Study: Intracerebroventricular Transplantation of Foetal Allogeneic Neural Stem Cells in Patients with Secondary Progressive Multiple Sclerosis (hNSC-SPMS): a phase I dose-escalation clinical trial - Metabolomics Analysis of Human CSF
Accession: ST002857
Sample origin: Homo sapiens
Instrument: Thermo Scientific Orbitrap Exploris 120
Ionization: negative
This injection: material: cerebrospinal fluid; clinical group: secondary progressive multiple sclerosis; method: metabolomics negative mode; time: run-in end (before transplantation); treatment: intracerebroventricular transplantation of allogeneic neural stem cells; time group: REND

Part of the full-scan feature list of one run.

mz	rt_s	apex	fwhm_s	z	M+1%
659.9960	37	8.8e4	2	-	-
125.9464	37	8.2e4	2	-	-
201.0708	37	7.8e4	3	-	-
425.0712	37	7.5e4	3	-	-
236.0677	37	7.4e4	3	-	-
918.5095	37	6.8e4	2	-	-
290.7155	37	6.5e4	2	-	-
274.1045	37	9.5e5	3	1	17
267.0722	37	4.4e5	3	-	-
170.8322	37	2.2e5	2	-	-
231.0987	37	2.1e5	2	-	-
259.0129	37	2.1e5	3	-	-
88.9881	37	1.9e5	3	-	-
783.0050	37	1.6e5	2	-	-
874.6719	37	1.6e5	2	-	-
482.1613	37	1.5e5	2	-	-
180.9025	37	1.3e5	3	-	-
803.3361	37	1.2e5	2	-	-
355.0882	37	1.1e5	3	-	-
329.4828	37	1.1e5	2	-	-
289.1154	37	7.9e4	2	-	-
260.0888	37	7.6e4	3	-	-
146.0347	37	6.9e4	8	-	-
179.0561	38	1.2e6	3	1	9
167.8344	38	9.3e5	4	-	-
170.8294	38	3.9e5	3	-	-
226.9964	38	3.6e5	3	-	-
193.0352	38	3.2e5	3	-	-
197.8080	38	2.6e5	3	-	-
694.6669	38	2.3e5	2	-	-
132.0303	38	2.3e5	2	-	-
696.6642	38	2.2e5	2	-	-
695.3329	38	2.1e5	2	-	-
697.3297	38	2.0e5	2	-	-
211.0014	38	1.8e5	3	-	-
462.9893	38	1.8e5	2	-	-
160.0616	38	1.7e5	2	-	-
642.3295	38	1.2e5	2	-	-
425.0805	38	1.2e5	3	-	-
199.8051	38	1.1e5	3	-	-
